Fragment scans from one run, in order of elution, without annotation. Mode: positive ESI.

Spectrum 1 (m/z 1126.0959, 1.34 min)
1116.287:5
923.017:9
922.009:22
918.511:5
916.127:5
790.992:4
790.014:4
765.862:5
678.977:4
677.978:7
606.443:5
566.945:6
491.257:5
442.222:5
409.176:4
369.124:6
364.057:5
325.107:6
263.014:5
249.062:6
227.078:4
206.100:14
205.097:100
197.099:5
190.081:7
189.072:18
188.069:74
160.087:4
159.092:6
147.059:3
146.057:18
145.076:5
144.080:9
133.084:5
118.062:5
117.063:6

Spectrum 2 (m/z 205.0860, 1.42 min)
189.074:13
188.070:100
159.089:8
147.063:3
146.059:35
145.085:2
144.080:5
143.071:10
142.066:4
132.080:4
131.073:3
130.064:6
118.065:12
117.057:11
115.054:15
106.064:2
91.052:3

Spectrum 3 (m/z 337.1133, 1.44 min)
335.186:60
319.115:88
295.189:84
282.351:84
258.126:96
257.277:80
207.026:84
205.096:76
194.872:76
191.124:76
184.071:88
183.094:88
180.106:76
151.092:96
120.082:100
118.065:84

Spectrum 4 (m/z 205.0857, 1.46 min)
203.100:3
190.071:3
189.073:12
188.070:100
183.839:2
176.966:2
170.060:3
160.074:2
159.089:10
147.062:3
146.059:38
145.075:2
144.082:12
143.073:14
142.063:9
141.060:2
140.048:3
132.080:14
130.062:9
119.071:2
118.065:17
117.056:13
117.003:2
116.057:3
115.055:16
91.054:2
89.036:2

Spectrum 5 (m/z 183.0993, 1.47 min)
183.097:100
181.065:7
170.054:5
165.093:7
165.055:7
159.964:15
155.120:7
155.071:7
153.958:7
147.080:7
143.992:6
141.956:14
140.046:7
139.050:7
135.053:7
131.974:7
124.997:7
117.981:7
114.958:11
113.961:7
111.079:7
107.086:8
97.968:12

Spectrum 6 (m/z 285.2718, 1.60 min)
285.276:100
268.192:8
265.250:9
263.078:8
238.115:9
215.194:17
213.158:9
212.129:8
205.193:8
201.009:8
200.989:9
196.179:9
196.059:8
191.179:7
187.168:9
185.986:8
185.155:8
183.112:14
181.155:9
177.161:14
173.150:14
163.151:9
155.095:7
154.131:9
154.057:10
153.124:15
149.128:11
145.122:18
139.149:8
136.115:9
128.061:9
125.096:9
121.100:8
103.075:30
95.086:7
91.055:8

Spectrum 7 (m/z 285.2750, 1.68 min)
285.277:100
274.914:6
261.051:5
256.140:5
247.246:9
244.222:4
230.221:6
229.209:7
227.055:5
224.045:5
223.047:4
215.198:11
205.196:5
203.018:4
202.183:7
201.182:13
182.167:5
181.162:4
177.162:7
173.155:6
168.149:6
167.143:5
159.137:7
158.967:5
153.128:5
149.128:5
139.108:9
135.115:16
131.108:5
125.095:22
121.101:6
117.089:5
115.071:5
113.130:6
103.074:10
95.088:5

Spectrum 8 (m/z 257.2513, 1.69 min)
254.945:42
248.080:40
240.949:40
239.147:83
239.128:48
238.223:42
231.932:35
227.148:54
223.032:52
219.209:42
211.097:40
201.179:37
197.046:42
195.171:31
187.174:44
183.169:52
177.157:73
163.069:67
157.963:40
149.129:33
141.133:42
117.088:85
109.104:46
103.072:100

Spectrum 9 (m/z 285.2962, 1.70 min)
271.238:40
267.164:31
265.248:26
248.247:35
247.246:34
243.232:29
242.984:31
242.108:34
215.201:48
209.197:32
207.215:38
203.055:42
202.186:48
201.185:29
191.198:60
191.173:32
185.146:40
182.989:31
173.148:28
171.133:32
164.152:29
163.144:63
156.072:35
153.129:37
149.133:32
145.123:100
139.107:34
121.098:34
117.089:34
111.113:32
111.082:28
110.103:32
103.075:75
99.116:32
97.102:34
97.066:38

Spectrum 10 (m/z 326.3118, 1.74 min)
317.302:4
304.294:8
303.289:17
300.101:6
287.279:8
286.280:22
285.277:100
284.289:5
268.270:6
267.269:25
250.256:9
249.256:8
243.228:5
223.201:7
215.055:5
201.189:6
191.154:6
187.163:4
149.126:5
142.051:6
127.149:6
125.088:5
117.095:6
111.117:6
109.101:5
109.063:6
96.048:6
95.081:5
89.061:6

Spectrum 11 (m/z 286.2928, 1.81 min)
267.268:36
257.242:34
253.050:34
248.244:36
247.255:33
243.230:36
238.908:33
219.192:36
215.197:59
210.093:41
207.078:48
205.094:36
191.175:51
187.167:56
182.159:39
181.199:33
181.172:48
177.151:33
173.097:34
163.147:77
159.138:100
136.119:33
135.114:77
132.106:34
131.105:36
129.093:48
127.086:39
117.091:56
115.076:34
111.111:33
109.101:62
107.083:49
103.075:94
101.055:33
97.062:67
95.086:77

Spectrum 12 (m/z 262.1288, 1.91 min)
260.223:25
219.133:28
205.097:28
201.085:27
188.070:100
187.081:24
180.034:27
176.969:27
176.166:31
174.008:32
147.058:25

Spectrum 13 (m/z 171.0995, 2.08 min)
171.099:100
169.048:43
155.106:11
153.113:7
153.086:6
151.081:6
150.011:6
148.015:6
147.017:7
144.100:5
142.084:6
142.058:6
141.055:36
139.034:6
127.075:7
126.033:4
125.088:6
123.083:4
122.098:6
111.004:6
109.067:14
109.028:7
105.029:9
99.043:12
97.989:6
95.084:6
95.047:5
94.035:8
93.069:6

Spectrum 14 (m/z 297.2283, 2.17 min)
295.182:6
283.231:5
283.174:68
282.792:7
276.263:8
275.254:14
258.247:8
258.024:7
257.244:31
257.118:7
239.237:18
234.049:8
233.208:6
226.085:5
223.049:5
195.121:12
184.052:6
177.109:22
176.078:6
174.079:5
173.094:5
168.091:6
167.066:6
150.119:12
149.115:100
147.107:6
139.149:5
137.076:5
136.073:6
133.085:41
131.105:18
118.090:7
117.090:25
103.073:6
103.035:5
99.082:5

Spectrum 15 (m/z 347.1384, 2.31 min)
345.205:13
329.249:9
328.203:51
327.200:22
294.148:11
294.093:10
293.121:11
257.102:10
253.084:12
251.090:14
247.131:10
215.105:13
211.075:34
203.081:11
191.085:9
190.073:9
188.104:12
187.106:22
185.080:100
181.063:15
178.115:11
176.063:9
167.118:10
165.079:9
162.038:13
155.080:10
154.062:17
153.055:35
141.050:9
139.037:22
138.032:10
134.088:26
133.084:18
125.058:21
110.034:12
107.008:9

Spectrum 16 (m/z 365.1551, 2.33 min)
363.161:100
307.046:9
305.149:7
303.080:10
271.100:9
262.985:9
230.148:13
207.249:10
167.072:8
166.089:9
165.091:9
150.980:9
125.093:10
98.056:10

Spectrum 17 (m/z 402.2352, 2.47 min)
402.232:16
386.688:9
386.208:11
385.205:100
367.196:10
355.196:11
339.200:11
305.154:8
304.078:8
302.188:8
297.150:8
260.075:8
251.151:19
241.125:8
235.118:29
227.172:7
221.138:17
219.123:10
211.094:9
207.118:16
191.093:17
177.110:29
175.097:8
171.099:7
165.076:8
163.093:15
147.059:7
145.048:7
141.126:9
138.063:7
134.087:17
133.085:39
131.069:8
123.077:10
123.042:7
103.040:43

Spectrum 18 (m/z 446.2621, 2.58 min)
446.265:39
432.257:7
429.233:100
428.162:8
411.223:10
390.188:9
385.210:10
383.235:10
379.195:7
363.056:7
359.055:7
327.207:7
309.186:8
309.092:8
297.116:7
279.138:8
277.115:7
265.166:9
265.135:5
258.130:7
254.124:7
239.148:7
239.056:10
235.117:26
229.127:7
221.136:8
219.123:9
209.100:8
187.064:7
178.114:7
177.110:23
175.099:16
147.107:9
135.078:8
133.087:13
103.038:11

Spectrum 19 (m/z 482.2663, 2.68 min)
482.263:100
479.883:15
458.290:10
332.116:12
329.109:13
321.703:12
321.137:10
320.737:10
311.125:14
307.158:14
305.109:16
303.121:13
283.104:10
267.154:19
260.075:10
249.119:17
247.102:11
222.098:10
205.086:12
205.046:10
184.071:17
177.009:10
146.069:10
143.012:11
120.082:9
116.073:16
113.056:12
110.070:11

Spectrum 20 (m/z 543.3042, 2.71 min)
543.300:100
541.194:11
532.794:7
499.283:11
498.479:10
455.242:18
437.243:9
393.252:8
349.184:9
345.185:11
343.105:13
305.158:19
305.088:7
288.148:11
287.154:12
285.101:8
283.181:7
243.120:10
242.102:7
240.154:8
221.137:9
216.045:7
199.099:7
197.001:7
195.122:12
181.049:22
177.110:18
173.079:7
168.070:10
167.071:8
155.069:10
133.085:46
127.037:7
111.041:17
110.032:7
99.045:8

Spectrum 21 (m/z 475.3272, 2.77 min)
475.323:100
464.260:4
454.141:4
451.087:4
447.169:4
432.182:4
419.167:4
410.123:4
385.122:4
379.067:4
349.152:4
343.118:5
315.062:4
284.159:4
282.143:4
279.121:4
260.093:4
252.144:6
245.118:4
242.146:4
238.116:6
238.082:4
237.092:4
231.172:4
230.140:4
223.080:4
222.015:4
205.088:4
157.085:4
153.087:4
153.052:4
145.048:4
139.072:4
120.079:4
119.045:4
111.046:4

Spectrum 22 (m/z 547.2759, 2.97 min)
545.262:12
528.152:6
467.134:11
459.227:9
418.156:7
405.190:8
374.968:8
319.095:8
314.211:7
311.115:9
306.138:8
305.102:9
303.133:9
302.189:9
297.010:8
289.110:7
286.132:16
285.130:100
283.107:19
267.153:18
264.167:9
261.051:10
245.147:9
245.067:12
241.070:10
229.142:10
228.066:10
227.058:12
210.162:12
209.051:13
205.148:11
181.044:8
163.127:9
158.021:11
117.057:9
91.057:8

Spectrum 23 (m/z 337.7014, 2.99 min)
329.689:46
329.186:100
321.115:8
319.189:15
318.700:11
318.195:16
307.169:8
306.110:12
294.725:9
283.171:8
276.156:13
275.205:8
274.161:11
259.079:9
258.098:8
254.150:12
243.130:8
233.067:18
232.130:9
228.099:10
227.116:9
223.133:10
201.161:9
197.106:10
188.102:16
177.114:12
166.090:19
144.074:19
133.086:24
129.060:8
95.085:8
89.057:8

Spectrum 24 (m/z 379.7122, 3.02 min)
379.707:25
373.175:7
372.361:6
372.239:6
372.199:20
371.699:29
371.198:100
369.716:9
369.218:20
368.718:23
360.703:30
360.209:28
350.204:5
349.180:9
347.167:11
318.167:7
305.153:11
296.146:10
285.163:9
259.113:6
252.124:15
233.069:8
230.111:11
210.116:6
185.110:8
177.110:7
139.029:5
133.085:13
127.111:6
125.062:9
111.042:9

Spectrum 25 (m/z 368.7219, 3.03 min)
368.719:28
367.211:24
367.165:11
366.203:11
366.138:14
361.221:16
360.710:36
360.206:100
357.681:11
338.189:17
331.177:13
318.193:10
316.180:20
310.085:10
305.155:12
296.141:17
285.159:24
274.145:15
263.143:18
252.127:16
241.135:25
238.143:12
236.136:31
221.141:12
221.112:10
218.128:17
209.152:39
209.114:10
191.140:14
185.114:19
177.114:21
166.089:15
162.068:9
151.105:14
133.083:13
119.085:10

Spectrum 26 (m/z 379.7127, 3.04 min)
379.708:6
377.205:3
375.186:4
373.079:3
372.199:3
371.703:9
371.197:21
369.715:3
369.217:5
368.721:5
361.210:3
360.705:4
360.205:9
349.683:3
346.245:3
334.152:3
327.146:3
307.178:3
296.143:3
290.084:2
278.124:3
263.146:3
258.145:3
249.141:16
248.138:100
230.115:3
206.134:4
196.084:3
191.062:3
187.007:2
179.030:3
173.055:3
160.089:3
150.063:4
129.053:2
97.101:3

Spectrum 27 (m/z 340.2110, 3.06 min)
340.209:79
338.194:10
338.106:24
325.092:9
318.200:22
311.125:11
309.191:15
287.683:8
287.171:14
283.170:7
279.172:9
274.163:8
265.161:22
254.149:7
245.158:8
243.148:29
239.145:9
222.160:9
222.137:9
221.136:77
212.128:8
199.124:63
178.114:9
177.111:90
175.096:7
168.107:15
163.074:40
155.099:47
146.090:9
134.088:9
133.085:100
131.069:7
124.080:25
122.065:7
107.068:8
102.067:17

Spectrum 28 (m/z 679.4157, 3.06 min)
679.406:100
676.923:7
647.284:8
641.984:7
636.403:7
630.210:7
519.287:9
518.920:10
491.123:7
489.183:8
460.309:7
447.231:7
442.280:7
438.687:7
397.121:7
387.153:7
365.133:16
332.105:7
323.145:7
308.071:7
298.120:7
288.157:7
266.170:11
265.162:18
239.144:7
238.137:7
222.133:8
221.137:27
196.125:7
178.117:13
177.112:23
175.999:7
175.093:7
135.105:8
133.086:15
125.093:7

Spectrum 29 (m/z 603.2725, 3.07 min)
553.570:2
461.009:2
433.165:3
417.165:5
416.167:13
415.161:100
413.249:3
323.155:2
291.121:2
287.155:2
265.109:3
265.081:3
264.078:2
263.078:16
247.072:4
246.073:5
245.067:28
229.057:3
228.063:7
227.058:30
224.203:2
215.104:2
214.204:2
211.091:2
209.047:24
207.064:2
205.091:3
191.037:4
190.026:3
189.044:2
177.109:2
171.031:4
167.067:4
163.036:2
153.019:5
151.042:4

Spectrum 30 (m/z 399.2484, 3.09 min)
399.245:11
397.224:4
397.183:3
396.207:3
394.211:8
393.710:30
393.210:100
392.229:5
391.728:13
391.233:22
390.732:50
390.685:3
383.223:7
383.153:4
382.720:10
382.218:39
371.192:4
349.176:4
331.166:4
316.182:4
315.086:4
307.170:4
296.674:3
296.153:6
287.143:3
285.159:10
261.129:5
243.114:3
241.137:5
230.113:6
217.084:6
189.083:3
177.110:3
133.085:16
111.043:3
99.042:4

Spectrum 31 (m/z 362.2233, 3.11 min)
362.220:75
360.199:7
360.144:6
345.225:8
343.168:9
327.208:10
318.194:10
307.185:6
287.180:9
283.172:10
265.163:32
247.109:8
244.160:7
243.151:28
241.133:6
222.157:10
221.140:66
199.126:89
193.058:7
189.119:7
181.040:7
177.111:95
176.010:6
168.106:6
164.077:7
163.076:38
155.100:40
146.094:6
134.099:6
134.083:8
133.084:100
124.078:14
120.085:6
105.032:17
102.068:22
89.059:7

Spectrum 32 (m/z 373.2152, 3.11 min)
373.214:97
371.239:21
370.731:44
363.224:18
362.718:32
362.221:100
355.174:11
352.201:8
351.194:14
348.717:8
340.718:8
340.204:13
331.120:11
305.150:8
301.080:8
276.154:22
265.164:15
243.148:15
232.127:20
221.138:21
212.174:9
211.168:91
210.114:38
209.150:26
205.060:8
199.124:8
190.116:8
188.103:41
177.110:50
166.088:32
155.100:18
144.078:28
133.086:45
109.100:22

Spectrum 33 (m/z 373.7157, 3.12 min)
373.714:75
371.235:34
371.142:24
365.184:17
363.222:69
362.723:87
362.220:51
357.117:19
351.694:20
351.195:21
331.157:17
298.172:36
276.156:27
270.090:20
254.141:39
252.165:29
232.127:52
222.148:27
221.136:27
212.170:28
211.169:47
210.114:50
209.152:29
208.140:19
199.133:31
195.080:18
188.102:100
178.116:19
177.109:29
175.099:20
166.088:51
144.073:31
134.088:28
133.084:98

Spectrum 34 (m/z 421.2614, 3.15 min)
421.260:11
419.761:4
416.224:9
415.724:31
415.223:100
413.750:8
413.248:38
412.746:42
409.873:3
406.218:3
405.231:9
404.737:10
404.231:22
393.207:3
391.196:3
371.191:3
362.185:3
360.212:3
349.190:3
347.167:3
340.177:5
321.123:4
307.197:3
296.149:4
285.156:6
274.144:5
263.149:4
261.133:3
259.083:3
252.123:6
241.137:3
177.108:5
173.058:3
166.130:3
133.085:12
113.060:5

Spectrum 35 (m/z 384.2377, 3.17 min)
384.235:80
382.221:15
381.218:10
371.227:11
366.111:7
365.198:10
363.230:7
362.132:7
355.222:7
340.709:11
340.194:13
324.214:7
297.698:8
287.681:9
287.180:12
283.170:12
265.163:25
250.155:8
243.148:21
230.154:8
221.137:66
219.118:12
200.135:10
199.126:69
195.120:12
193.122:7
189.061:7
177.110:100
168.106:7
155.098:22
146.093:20
144.075:8
137.060:10
134.088:7
133.085:75
124.078:13

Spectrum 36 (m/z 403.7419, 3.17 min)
403.741:38
401.756:9
401.725:9
401.256:12
396.229:18
395.726:42
395.227:100
393.756:11
393.717:13
393.246:32
393.211:16
392.746:50
384.735:15
384.234:19
369.226:8
351.209:11
329.187:8
322.163:6
318.196:6
307.176:8
289.167:6
287.171:8
276.159:9
267.056:6
265.167:8
265.140:10
263.143:14
262.139:6
254.137:7
241.141:10
210.115:13
177.111:11
166.091:12
144.076:8
133.086:18

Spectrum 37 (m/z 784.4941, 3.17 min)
784.490:100
782.912:4
781.016:4
768.467:10
767.588:6
767.461:32
764.450:4
707.750:4
633.384:4
546.395:5
542.822:4
499.224:5
451.222:4
437.260:5
371.924:4
371.108:4
351.181:4
350.163:4
342.033:4
309.182:5
309.154:4
309.021:5
306.151:4
284.138:4
283.177:4
281.101:5
221.053:4
201.068:5
195.100:5
187.143:4
179.126:4
177.109:5
153.051:3
149.100:4
129.053:4
127.077:4

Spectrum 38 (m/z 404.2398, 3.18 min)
404.235:18
402.258:7
401.756:7
401.297:5
398.232:6
396.734:8
396.227:13
395.783:5
395.728:35
395.224:100
393.247:7
392.747:16
385.743:11
385.241:6
384.736:10
384.235:15
373.210:9
371.219:5
347.145:5
298.169:14
288.177:5
276.192:5
254.142:11
243.154:6
241.133:8
232.125:20
221.140:6
210.114:12
199.119:5
188.102:18
177.112:6
151.090:5
133.086:12
102.067:5

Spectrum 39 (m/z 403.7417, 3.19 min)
401.302:4
401.254:6
396.226:12
395.726:42
395.225:100
393.744:5
393.253:12
392.747:21
385.237:8
384.738:4
384.236:11
371.240:3
367.213:3
351.694:3
331.109:3
321.121:4
274.180:4
265.159:4
261.155:3
254.143:5
233.074:4
232.127:7
221.141:5
218.097:6
210.110:8
199.119:3
188.103:3
186.124:3
177.110:3
144.079:3
135.091:5
134.090:3
133.084:13
131.985:3
102.063:4

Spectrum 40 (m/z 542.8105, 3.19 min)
542.806:100
541.281:7
540.831:28
540.327:27
539.824:7
535.299:21
534.798:48
534.293:72
532.314:14
531.816:24
531.761:7
524.315:7
523.809:15
523.299:16
520.754:11
515.967:7
512.307:8
510.140:7
507.479:7
501.354:7
452.160:7
437.232:7
415.234:7
394.213:10
393.206:17
349.176:7
343.097:7
337.102:7
287.151:15
261.127:7
224.066:8
217.109:7
173.083:8
165.088:10
136.049:8
133.084:15

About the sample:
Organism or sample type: Homo sapiens
MS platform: maXis
This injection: material: skin swab
Title: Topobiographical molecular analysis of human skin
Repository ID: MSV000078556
